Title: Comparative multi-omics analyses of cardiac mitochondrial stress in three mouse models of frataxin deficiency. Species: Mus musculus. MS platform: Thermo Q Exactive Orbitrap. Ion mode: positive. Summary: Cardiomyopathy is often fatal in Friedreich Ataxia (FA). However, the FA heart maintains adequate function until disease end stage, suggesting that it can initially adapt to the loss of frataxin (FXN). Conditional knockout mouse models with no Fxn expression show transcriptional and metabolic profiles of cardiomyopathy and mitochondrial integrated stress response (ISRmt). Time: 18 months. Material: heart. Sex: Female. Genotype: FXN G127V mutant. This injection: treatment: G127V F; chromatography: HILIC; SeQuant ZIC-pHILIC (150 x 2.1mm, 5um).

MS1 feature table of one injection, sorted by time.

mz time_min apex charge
508.189 1.83 3.5e4 -
120.966 1.83 3.3e4 -
297.083 1.83 3.1e4 -
610.185 1.86 9.6e4 1
371.101 1.86 8.6e4 1
832.240 1.86 4.5e4 -
834.240 1.86 2.9e4 -
434.313 1.88 3.6e5 1
768.539 1.88 3.0e5 1
616.463 1.88 1.3e5 1
796.570 1.88 1.0e5 1
482.369 1.88 8.2e4 -
463.364 1.88 5.8e4 -
505.411 1.88 5.7e4 -
431.384 1.88 5.5e4 -
770.668 1.88 3.4e4 -
540.411 1.88 3.4e4 -
195.032 1.88 2.9e4 -
751.511 1.88 2.9e4 -
460.269 1.90 3.7e5 -
398.241 1.90 2.1e5 -
424.327 1.90 1.3e5 -
498.364 1.90 1.0e5 -
528.411 1.90 7.8e4 -
414.215 1.90 7.4e4 -
327.100 1.90 5.6e4 -
563.377 1.90 4.8e4 -
484.348 1.90 4.6e4 -
773.494 1.90 4.4e4 -
369.085 1.90 4.2e4 -
409.281 1.90 4.1e4 -
426.305 1.90 4.0e4 -
437.312 1.90 3.8e4 -
474.268 1.90 3.0e4 -
226.180 1.92 4.2e4 -
445.247 1.92 3.5e4 -
311.126 1.94 3.0e5 1
352.153 1.94 2.2e5 1
334.202 1.94 9.3e4 -
366.285 1.94 9.0e4 -
599.264 1.94 8.2e4 -
584.398 1.94 4.1e4 -
594.309 1.94 4.1e4 -
432.238 1.96 4.1e5 1
440.322 1.96 3.4e5 1
415.211 1.96 2.2e5 1
463.267 1.96 2.1e5 1
461.273 1.96 1.2e5 -
387.180 1.96 1.1e5 -
473.265 1.96 9.5e4 -
387.193 1.96 8.9e4 -
521.309 1.96 8.7e4 1
432.251 1.96 6.6e4 -
483.353 1.96 6.1e4 -
472.349 1.96 6.0e4 -
392.254 1.96 5.0e4 -
412.291 1.96 3.3e4 -
396.296 1.96 3.3e4 -
81.046 1.96 3.3e4 -
410.311 1.96 2.8e4 -
470.369 1.98 3.6e5 1
486.364 1.98 7.2e4 -
396.104 1.98 7.2e4 -
445.233 1.98 6.0e4 -
83.058 1.98 4.8e4 -
195.138 1.98 3.7e4 -
589.352 1.98 3.2e4 -
386.256 1.98 2.8e4 -
308.243 2.00 1.6e5 1
405.225 2.00 1.4e5 -
404.207 2.00 1.3e5 1
428.322 2.00 1.1e5 -
387.235 2.00 1.1e5 -
291.216 2.00 9.8e4 -
310.222 2.00 8.2e4 -
738.951 2.00 7.5e4 -
306.264 2.00 6.7e4 -
313.199 2.00 6.5e4 -
760.461 2.00 4.8e4 -
354.249 2.00 4.0e4 -
650.396 2.02 2.9e5 2
622.401 2.02 1.8e5 1
329.193 2.02 1.2e5 -
443.774 2.02 1.2e5 -
487.299 2.02 1.2e5 -
423.275 2.02 1.1e5 2
666.427 2.02 1.0e5 -
352.269 2.02 7.7e4 -
293.196 2.02 5.5e4 -
307.211 2.02 5.3e4 -
289.201 2.02 4.8e4 -
230.175 2.02 3.2e4 -
628.383 2.05 3.8e5 2
694.421 2.05 1.7e5 2
716.435 2.05 1.1e5 2
414.306 2.05 6.3e4 -
458.332 2.05 6.1e4 -
235.181 2.05 5.0e4 -
606.871 2.07 2.7e5 2
672.409 2.07 2.6e5 2
465.286 2.07 1.8e5 2
422.262 2.07 6.6e4 -
294.191 2.07 5.0e4 -
710.453 2.07 4.8e4 -
261.133 2.07 4.1e4 -
444.317 2.07 3.9e4 -
250.201 2.07 3.8e4 -
578.375 2.09 3.0e5 1
249.133 2.09 9.5e4 -
673.412 2.09 8.9e4 -
266.160 2.09 6.3e4 -
467.301 2.09 4.3e4 -
340.233 2.09 3.9e4 -
504.302 2.09 3.8e4 -
278.160 2.09 3.5e4 -
316.212 2.09 3.4e4 -
249.170 2.11 1.8e5 -
266.196 2.11 1.4e5 -
347.183 2.11 1.1e5 -
370.280 2.11 9.5e4 -
228.196 2.11 9.0e4 -
271.152 2.11 8.4e4 -
868.512 2.11 8.3e4 1
466.176 2.11 6.9e4 -
312.238 2.11 6.4e4 -
405.246 2.11 5.6e4 -
239.089 2.11 5.1e4 -
231.159 2.11 3.9e4 -
780.459 2.13 2.9e5 1
696.438 2.13 2.7e5 1
372.223 2.13 1.8e5 -
824.485 2.13 1.6e5 1
233.175 2.13 1.6e5 -
400.290 2.13 1.4e5 -
740.464 2.13 1.4e5 1
217.107 2.13 1.2e5 -
416.249 2.13 1.2e5 -
117.091 2.13 9.9e4 -
386.275 2.13 9.6e4 -
294.228 2.13 9.5e4 -
235.154 2.13 8.9e4 -
356.264 2.13 8.1e4 -
383.264 2.13 7.8e4 -
207.159 2.13 7.4e4 -
295.211 2.13 7.3e4 -
430.301 2.13 7.0e4 -
784.490 2.13 6.7e4 -
695.425 2.13 6.1e4 -
234.134 2.13 6.0e4 -
468.317 2.13 5.5e4 -
252.181 2.13 5.4e4 -
741.388 2.13 5.0e4 -
240.181 2.13 4.8e4 -
238.099 2.13 4.5e4 -
76.933 2.13 3.8e4 -
713.336 2.13 3.4e4 -
328.197 2.15 2.1e5 -
175.133 2.15 1.3e5 -
289.141 2.15 7.8e4 -
697.362 2.15 7.8e4 -
613.341 2.15 5.7e4 -
356.228 2.15 5.0e4 -
202.144 2.15 4.6e4 -
636.417 2.15 4.4e4 -
282.191 2.15 4.3e4 -
115.075 2.15 3.7e4 -
764.464 2.15 3.3e4 -
518.318 2.17 4.0e5 2
443.273 2.17 3.5e5 1
496.304 2.17 3.2e5 2
474.292 2.17 2.3e5 -
379.249 2.17 2.3e5 2
284.170 2.17 1.7e5 -
401.262 2.17 1.6e5 2
342.249 2.17 1.2e5 -
357.236 2.17 8.6e4 -
312.202 2.17 8.0e4 -
355.220 2.17 7.5e4 -
241.180 2.17 6.8e4 -
445.289 2.17 6.6e4 -
585.289 2.17 6.1e4 -
610.313 2.17 5.1e4 -
281.196 2.17 4.1e4 -
430.265 2.17 3.8e4 -
669.311 2.17 3.7e4 -
202.108 2.17 3.2e4 -
191.128 2.19 1.8e5 -
208.154 2.19 1.1e5 -
165.128 2.19 8.0e4 -
676.412 2.19 7.7e4 -
267.144 2.19 7.0e4 -
335.217 2.19 6.5e4 -
171.138 2.19 6.0e4 -
338.200 2.19 4.5e4 -
288.181 2.19 4.4e4 -
325.222 2.21 1.5e5 -
632.386 2.21 1.0e5 1
653.336 2.21 1.0e5 -
347.204 2.21 8.0e4 -
592.391 2.21 7.6e4 -
176.092 2.21 7.5e4 -
546.353 2.21 5.9e4 -
72.041 2.21 5.3e4 -
720.438 2.21 4.7e4 -
232.191 2.21 4.5e4 -
228.160 2.21 3.8e4 -
188.128 2.21 3.4e4 -
481.262 2.24 2.3e5 -
358.244 2.24 1.9e5 1
565.283 2.24 1.8e5 1
544.333 2.24 1.7e5 -
504.338 2.24 1.6e5 -
609.310 2.24 1.5e5 -
588.359 2.24 1.4e5 1
240.144 2.24 1.4e5 -
525.288 2.24 1.3e5 -
223.118 2.24 1.2e5 -
497.236 2.24 1.1e5 -
548.364 2.24 1.1e5 -
268.176 2.24 9.2e4 -
569.315 2.24 8.9e4 -
237.170 2.24 8.8e4 -
232.118 2.24 8.2e4 -
541.262 2.24 7.9e4 -
452.278 2.24 7.9e4 2
474.793 2.24 6.6e4 -
304.248 2.24 5.7e4 -
625.283 2.24 4.8e4 -
246.170 2.24 4.5e4 -
581.257 2.24 4.5e4 -
497.307 2.24 4.0e4 -
437.236 2.26 2.7e5 -
460.312 2.26 2.3e5 -
521.257 2.26 1.5e5 1
453.210 2.26 1.4e5 1
410.275 2.26 7.4e4 -
190.123 2.26 7.0e4 -
162.076 2.26 4.6e4 -
192.138 2.26 4.2e4 -
291.199 2.28 2.9e5 1
415.254 2.28 9.6e4 -
246.153 2.28 6.9e4 -
218.139 2.28 5.2e4 -
497.344 2.28 4.6e4 -
306.191 2.28 4.4e4 -
455.248 2.28 4.1e4 -
226.165 2.28 3.4e4 -
148.994 2.30 1.0e5 -
179.091 2.30 7.1e4 -
196.118 2.32 7.6e4 -
158.118 2.32 6.1e4 -
461.315 2.32 5.4e4 -
267.180 2.32 5.1e4 -
224.149 2.32 4.7e4 -
81.046 2.32 3.9e4 -
416.285 2.34 4.0e5 1
238.201 2.34 2.4e5 -
500.307 2.34 1.9e5 1
477.231 2.34 1.6e5 1
314.217 2.34 1.2e5 -
223.154 2.34 7.5e4 -
290.142 2.34 5.6e4 -
438.239 2.34 4.9e4 -
230.248 2.34 4.7e4 -
114.070 2.34 4.7e4 -
297.191 2.34 3.5e4 -
123.941 2.34 3.1e4 -
393.209 2.36 3.9e5 1
371.228 2.36 2.7e5 1
409.184 2.36 2.1e5 1
100.112 2.36 1.8e5 -
135.102 2.36 5.6e4 -
351.002 2.36 4.9e4 -
545.337 2.36 4.6e4 -
433.005 2.36 3.6e4 -
370.295 2.36 3.2e4 -
148.112 2.36 3.0e4 -
272.258 2.36 2.9e4 -
145.134 2.36 2.8e4 -
176.107 2.39 2.9e5 -
365.157 2.39 2.3e5 -
456.280 2.39 2.2e5 1
496.340 2.39 1.7e5 -
433.205 2.39 1.2e5 -
411.223 2.39 8.9e4 -
352.233 2.39 7.2e4 -
289.162 2.39 5.6e4 -
253.143 2.39 5.6e4 -
298.223 2.39 5.2e4 -
506.317 2.39 5.1e4 -
178.123 2.41 1.4e5 -
270.191 2.41 8.2e4 -
253.165 2.41 6.5e4 -
172.133 2.41 5.9e4 -
208.133 2.41 4.7e4 -
281.971 2.41 4.2e4 -
204.160 2.41 3.7e4 -
348.326 2.41 3.3e4 -
265.180 2.41 3.0e4 -
322.057 2.43 2.8e5 1
367.196 2.43 1.1e5 1
192.945 2.43 4.5e4 -
344.039 2.43 4.0e4 -
384.223 2.45 2.1e5 1
462.291 2.45 9.0e4 -
412.254 2.47 1.7e5 -
187.144 2.47 1.7e5 -
321.131 2.47 1.4e5 -
199.144 2.47 1.1e5 -
389.178 2.47 7.9e4 -
179.128 2.47 5.7e4 -
152.107 2.47 4.8e4 -
232.154 2.47 4.4e4 -
344.279 2.47 4.0e4 -
152.022 2.47 4.0e4 -
126.091 2.47 3.0e4 -
140.070 2.47 2.9e4 -
209.138 2.50 1.4e5 -
166.123 2.50 2.9e4 -
254.196 2.52 5.8e4 -
199.108 2.52 4.8e4 -
200.128 2.52 4.4e4 -
418.265 2.54 1.3e5 1
368.228 2.54 8.6e4 -
323.170 2.54 7.6e4 -
340.197 2.54 5.6e4 -
153.139 2.54 4.7e4 -
101.107 2.54 4.5e4 -
224.128 2.54 3.1e4 -
186.113 2.56 9.4e4 -
277.105 2.56 9.3e4 -
190.144 2.56 6.0e4 -
342.264 2.56 5.9e4 -
297.202 2.56 4.9e4 -
260.095 2.56 4.0e4 -
345.152 2.56 3.5e4 -
148.076 2.56 3.1e4 -
164.107 2.58 1.6e5 -
146.097 2.58 5.4e4 -
357.212 2.58 4.4e4 -
234.134 2.58 3.3e4 -
153.102 2.58 3.3e4 -
174.149 2.60 2.3e5 -
374.239 2.60 1.7e5 1
129.102 2.60 1.4e5 -
173.129 2.60 7.4e4 -
379.194 2.60 7.4e4 -
89.073 2.60 4.0e4 -
402.270 2.60 3.7e4 -
238.165 2.60 2.9e4 -
160.097 2.63 1.9e5 -
294.191 2.63 1.2e5 -
172.072 2.63 5.8e4 -
214.143 2.63 4.9e4 -
234.206 2.63 4.6e4 -
230.102 2.63 2.9e4 -
107.967 2.65 1.6e5 -
88.079 2.65 7.8e4 -
156.102 2.65 4.0e4 -
208.935 2.65 2.8e4 -
180.102 2.67 6.1e4 -
230.085 2.67 3.3e4 -
182.129 2.69 8.6e4 -
331.205 2.69 4.7e4 -
133.086 2.69 4.2e4 -
279.144 2.69 4.0e4 -
104.107 2.71 3.6e5 -
186.995 2.71 1.7e5 -
316.248 2.71 1.7e5 1
268.998 2.71 1.7e5 -
335.168 2.71 1.6e5 -
313.186 2.71 1.1e5 -
233.079 2.71 8.4e4 -
253.175 2.71 5.4e4 -
284.972 2.71 4.7e4 -
74.071 2.71 4.5e4 -
185.129 2.71 4.3e4 -
177.112 2.71 4.1e4 -
202.969 2.71 4.0e4 -
140.070 2.71 3.5e4 -
115.123 2.71 3.3e4 -
320.295 2.71 3.1e4 -
124.076 2.74 2.1e5 -
220.118 2.74 2.0e5 -
204.106 2.74 1.0e5 -
141.102 2.74 7.8e4 -
174.113 2.74 5.6e4 -
206.102 2.76 1.4e5 -
330.212 2.76 1.3e5 -
386.290 2.76 4.1e4 -
500.307 2.76 3.9e4 -
324.202 2.76 3.7e4 -
232.986 2.76 3.3e4 -
96.056 2.76 2.8e4 -
358.243 2.78 5.8e4 -
182.093 2.78 5.0e4 -
178.090 2.78 3.3e4 -
172.097 2.80 1.6e5 -
232.044 2.80 8.2e4 -
208.101 2.80 6.2e4 -
